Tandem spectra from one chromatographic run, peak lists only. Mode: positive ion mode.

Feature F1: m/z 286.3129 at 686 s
peakList:
  121.065: 72
  168.059: 74
  205.021: 63
  208.950: 65
  223.028: 64
  226.935: 65
  274.157: 64
  284.232: 66
  284.302: 92
  286.310: 1000

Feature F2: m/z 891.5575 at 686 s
peakList:
  116.052: 146
  135.004: 118
  172.115: 691
  173.120: 141
  313.108: 130
  361.081: 1000
  480.685: 123
  553.454: 361
  554.451: 275
  581.623: 175

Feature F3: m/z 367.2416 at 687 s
peakList:
  116.057: 123
  168.974: 129
  297.348: 127
  306.983: 127
  309.211: 118
  327.226: 125
  335.242: 125
  337.074: 131
  365.134: 148
  367.238: 1000

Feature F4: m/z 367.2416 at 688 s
peakList:
  116.051: 218
  149.130: 117
  202.210: 125
  257.219: 136
  293.678: 151
  326.209: 229
  327.248: 130
  329.244: 138
  365.142: 171
  367.239: 1000

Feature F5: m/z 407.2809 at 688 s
peakList:
  180.958: 90
  182.088: 96
  184.077: 279
  213.226: 103
  217.981: 90
  264.264: 168
  265.273: 192
  323.923: 93
  365.263: 98
  407.275: 1000

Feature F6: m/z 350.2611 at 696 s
peakList:
  95.083: 290
  107.086: 335
  109.103: 310
  130.999: 325
  184.169: 315
  193.967: 300
  231.143: 425
  331.229: 315
  335.293: 1000
  348.017: 310

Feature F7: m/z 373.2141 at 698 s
peakList:
  109.099: 69
  145.037: 88
  159.118: 64
  175.032: 71
  188.149: 86
  313.940: 64
  338.003: 91
  351.952: 78
  371.247: 80
  373.211: 1000

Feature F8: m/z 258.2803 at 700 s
peakList:
  100.984: 423
  103.075: 767
  130.999: 482
  168.904: 591
  185.150: 416
  207.137: 467
  213.037: 489
  215.058: 503
  217.085: 423
  258.281: 1000

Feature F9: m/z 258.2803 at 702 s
peakList:
  121.068: 215
  130.997: 485
  158.930: 148
  181.159: 148
  186.156: 289
  207.133: 226
  213.014: 207
  232.932: 222
  256.276: 193
  258.279: 1000

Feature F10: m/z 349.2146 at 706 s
peakList:
  122.106: 221
  175.108: 232
  184.069: 188
  277.853: 236
  309.216: 1000
  310.222: 355
  312.232: 239
  327.232: 467
  347.225: 246
  347.315: 199

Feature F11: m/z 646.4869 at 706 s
peakList:
  271.227: 214
  297.243: 386
  343.192: 1000
  344.198: 298
  345.201: 170
  350.240: 211
  361.205: 425
  376.262: 258
  644.011: 277
  646.479: 142

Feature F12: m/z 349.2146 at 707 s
peakList:
  132.088: 38
  287.238: 71
  288.235: 41
  298.186: 45
  308.192: 45
  309.220: 233
  310.221: 41
  329.239: 40
  343.198: 54
  349.210: 1000

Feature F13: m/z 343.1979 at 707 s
peakList:
  163.079: 90
  171.024: 75
  177.166: 73
  184.042: 75
  227.037: 73
  235.060: 90
  305.249: 105
  334.244: 76
  341.175: 104
  343.193: 1000

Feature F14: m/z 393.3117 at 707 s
peakList:
  216.927: 98
  226.213: 227
  227.222: 86
  249.047: 96
  312.126: 78
  330.996: 101
  331.282: 89
  348.188: 90
  364.996: 87
  393.307: 1000

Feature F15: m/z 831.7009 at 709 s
peakList:
  184.073: 1000
  222.939: 148
  233.123: 125
  268.173: 128
  379.295: 138
  445.341: 128
  475.288: 121
  483.223: 138
  571.227: 121
  829.692: 249

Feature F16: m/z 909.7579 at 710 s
peakList:
  253.191: 70
  317.121: 71
  332.958: 62
  379.280: 548
  380.287: 203
  553.458: 1000
  553.770: 83
  553.861: 63
  554.462: 307
  555.464: 80

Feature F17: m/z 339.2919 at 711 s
peakList:
  109.098: 147
  157.139: 134
  263.232: 114
  265.245: 123
  267.069: 118
  319.199: 132
  337.101: 180
  337.205: 278
  337.271: 1000
  339.289: 704

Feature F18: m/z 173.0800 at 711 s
peakList:
  108.080: 91
  113.936: 97
  118.067: 101
  131.088: 121
  131.996: 99
  135.102: 123
  148.975: 87
  151.044: 151
  155.973: 103
  173.079: 1000

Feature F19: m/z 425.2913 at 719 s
peakList:
  130.065: 185
  177.158: 127
  189.125: 127
  255.159: 129
  329.065: 129
  350.301: 200
  369.224: 195
  389.284: 131
  423.294: 131
  425.288: 1000

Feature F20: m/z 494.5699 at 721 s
peakList:
  173.073: 93
  193.023: 82
  242.277: 76
  297.150: 85
  350.303: 132
  433.273: 93
  440.440: 90
  455.295: 94
  475.151: 115
  494.564: 1000

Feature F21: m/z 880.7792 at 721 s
peakList:
  184.068: 73
  184.893: 68
  272.962: 81
  350.301: 925
  351.309: 220
  352.309: 98
  553.460: 1000
  554.463: 247
  555.473: 106
  877.530: 72

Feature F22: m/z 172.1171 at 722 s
peakList:
  155.035: 1000

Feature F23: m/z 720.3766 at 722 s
peakList:
  116.052: 117
  172.116: 502
  184.072: 163
  188.968: 62
  204.088: 109
  350.304: 323
  351.307: 86
  393.055: 1000
  394.058: 191
  395.051: 186

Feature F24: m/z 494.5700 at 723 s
peakList:
  145.061: 880
  172.111: 850
  203.917: 1000
  224.988: 850
  243.293: 895
  395.141: 970
  408.155: 821
  433.360: 880
  461.336: 880
  462.320: 806

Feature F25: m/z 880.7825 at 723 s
peakList:
  135.120: 124
  350.302: 886
  351.303: 573
  456.408: 112
  509.348: 114
  553.454: 1000
  554.457: 539
  555.468: 143
  735.074: 124
  814.741: 135

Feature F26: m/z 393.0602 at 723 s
peakList:
  116.053: 403
  153.069: 97
  172.115: 935
  173.120: 292
  204.089: 202
  236.968: 99
  340.084: 103
  350.297: 157
  390.294: 145
  393.055: 1000

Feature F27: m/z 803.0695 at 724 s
peakList:
  116.054: 195
  172.116: 662
  174.111: 74
  184.072: 186
  432.995: 1000
  434.000: 222
  434.992: 826
  436.000: 120
  471.104: 219
  473.103: 125

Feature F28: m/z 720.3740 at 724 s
peakList:
  116.051: 109
  172.115: 587
  184.073: 341
  204.087: 147
  205.090: 97
  350.300: 341
  393.055: 1000
  394.055: 141
  395.048: 234
  718.595: 93

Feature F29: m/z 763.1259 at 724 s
peakList:
  116.052: 152
  172.116: 434
  173.124: 122
  184.073: 667
  185.074: 81
  188.971: 109
  204.084: 82
  393.053: 1000
  395.046: 142
  760.576: 141

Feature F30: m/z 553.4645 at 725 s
peakList:
  214.119: 72
  277.204: 68
  332.881: 71
  419.193: 104
  422.230: 70
  483.980: 69
  518.494: 73
  522.770: 79
  550.334: 76
  553.457: 1000

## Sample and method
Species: Fusobacterium nucleatum
MS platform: maXis
Material: biofilm extract
Dataset: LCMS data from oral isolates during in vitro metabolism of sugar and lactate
